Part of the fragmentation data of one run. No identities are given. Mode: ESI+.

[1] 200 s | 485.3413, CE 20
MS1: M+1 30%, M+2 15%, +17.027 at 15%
strong (>30%): 45.0333 147.0455 147.0776 148.0573 165.0864 177.1096 201.0364 247.2020 359.2004 426.0324

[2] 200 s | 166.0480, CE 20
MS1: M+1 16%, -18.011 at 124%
strong (>30%): 43.0291 53.0387 55.0191 68.0477 95.0683 109.0525
medium (5-30%): 47.0714 68.0105 145.1890 147.8200

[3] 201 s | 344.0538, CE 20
strong (>30%): 150.0883 167.0528 169.0575 170.0403 344.0523
medium (5-30%): 112.0487 131.0320 150.0407 210.0058 215.0119

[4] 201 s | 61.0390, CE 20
strong (>30%): 58.5565

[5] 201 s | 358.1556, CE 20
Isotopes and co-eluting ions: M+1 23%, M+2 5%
strong (>30%): 95.0594 148.0372 182.1264
medium (5-30%): 112.0850 120.0416 164.1159 183.1304 324.0668
weak (<5%): 85.0273 149.0406

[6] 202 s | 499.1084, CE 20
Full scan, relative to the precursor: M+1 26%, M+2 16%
strong (>30%): 133.0835 169.0839 177.0320 211.9971 228.9601 271.0873 272.0900 325.9145 395.9896 424.0825

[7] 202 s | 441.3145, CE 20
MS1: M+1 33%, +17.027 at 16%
strong (>30%): 43.0588 45.0328
medium (5-30%): 57.0719 113.9565 155.0510 156.0626 167.0512 183.0805 274.0865 297.0567

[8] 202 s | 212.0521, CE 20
strong (>30%): 45.0320 45.0438
medium (5-30%): 75.7764 76.2450 105.2326 113.7033 125.2587 136.2408 146.7728 160.7549

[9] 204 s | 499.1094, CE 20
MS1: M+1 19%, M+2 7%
strong (>30%): 84.0510 145.0182 177.0321 202.0471 241.1088 352.0581 380.1042 424.0764 499.1107
medium (5-30%): 148.0363

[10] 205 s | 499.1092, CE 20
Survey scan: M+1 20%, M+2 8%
strong (>30%): 116.0669 130.0441 142.0455 145.0583 180.0480 184.0575 186.0712 271.0945 289.0365 303.0627

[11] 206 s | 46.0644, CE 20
strong (>30%): 41.1618 43.7255

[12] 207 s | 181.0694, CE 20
strong (>30%): 40.0252 42.0332 43.0283 51.0222 124.0500 154.0701
medium (5-30%): 57.0416 69.0444 146.0576 181.0697

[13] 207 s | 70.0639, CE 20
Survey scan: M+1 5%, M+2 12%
strong (>30%): 45.7076 49.2153 52.7795

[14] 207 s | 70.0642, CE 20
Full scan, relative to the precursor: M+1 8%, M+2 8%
strong (>30%): 42.0323 43.0177 43.0286 43.0528 43.0930 70.0624
medium (5-30%): 40.6772 48.2869 53.0803 55.3308

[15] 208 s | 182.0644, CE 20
strong (>30%): 42.0334 43.0289 67.0293 69.0431 86.0321 124.0484 126.0768 142.0567 151.0309 154.0700

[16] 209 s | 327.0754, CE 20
strong (>30%): 57.0688 84.0794 90.0157 133.0838 148.0378 152.0711 198.0325 239.0235 309.0682 327.0761

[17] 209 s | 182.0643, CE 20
strong (>30%): 43.0298 57.0433 59.0721 79.0286 124.0477
medium (5-30%): 42.0335 55.0287 56.0489 125.0579 126.0813

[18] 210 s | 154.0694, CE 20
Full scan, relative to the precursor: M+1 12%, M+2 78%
strong (>30%): 43.0276 57.0433
medium (5-30%): 47.4171 51.2043 67.7146 78.2870 89.4948 94.6858 105.0908 118.3333

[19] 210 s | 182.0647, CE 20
strong (>30%): 42.0333 53.0373
medium (5-30%): 43.0280 67.0281 69.0445 72.0552 77.0501 83.0582 127.0715 154.0701

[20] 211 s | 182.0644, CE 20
strong (>30%): 43.0285 55.0282 154.0700
medium (5-30%): 42.0338 54.0339 57.0686 65.0375 86.0341 125.0428 126.0730

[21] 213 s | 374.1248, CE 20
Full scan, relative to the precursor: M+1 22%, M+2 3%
strong (>30%): 55.0201 97.0245 110.0318 142.9515 188.0407 198.0858 201.1210 225.0596 242.0999 311.2884

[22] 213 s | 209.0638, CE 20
strong (>30%): 41.0377 42.0114 42.0364 53.0379 55.0345 77.0381 124.0532 132.0761 162.0565 175.1049

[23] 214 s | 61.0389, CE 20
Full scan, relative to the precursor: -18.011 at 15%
strong (>30%): 40.4630 42.3071 43.5252 50.8361

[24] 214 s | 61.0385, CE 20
strong (>30%): 45.4720 57.2743

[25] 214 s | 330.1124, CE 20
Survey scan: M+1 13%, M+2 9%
strong (>30%): 136.0739 154.0846
medium (5-30%): 61.0087 70.0615 89.9398 108.0412 137.0776 152.0535 169.9801 330.1101

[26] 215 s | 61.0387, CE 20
strong (>30%): 43.9838 44.0491
medium (5-30%): 47.0800 55.3495

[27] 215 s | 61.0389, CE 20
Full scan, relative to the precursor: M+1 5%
strong (>30%): 41.4851 44.6617 53.3635 59.4960

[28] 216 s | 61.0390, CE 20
strong (>30%): 44.0502 45.0564
medium (5-30%): 46.6862

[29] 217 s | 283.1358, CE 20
strong (>30%): 43.0175 45.0331
medium (5-30%): 43.0546 75.0448 87.0412 110.0703 136.0612 148.0380 174.9569 229.0314

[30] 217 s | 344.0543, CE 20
strong (>30%): 70.0637 112.0490 144.0645 149.0401 169.0598 185.4295 210.0856 215.0126 232.0621 344.0557

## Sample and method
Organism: Homo sapiens
MS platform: Bruker TIMS tof MS
Study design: Evaluates filter aided sample preparation (FASP) as a way to isolate both protein and metabolite fractions from one urine sample. Metabolite profiles of FASP filtrate and FASP residue (concentrate) are compared with untreated raw urine by LC-MS.
Extract: FASP filtrate
Material: urine
Sample: factor: Metabolite peak Area; sample source: Urine; chromatography: Reversed phase; Bruker Intensity Solo 1.8 C18-2 (2.1 × 100 mm 1.8 μm 90 Å)
Study: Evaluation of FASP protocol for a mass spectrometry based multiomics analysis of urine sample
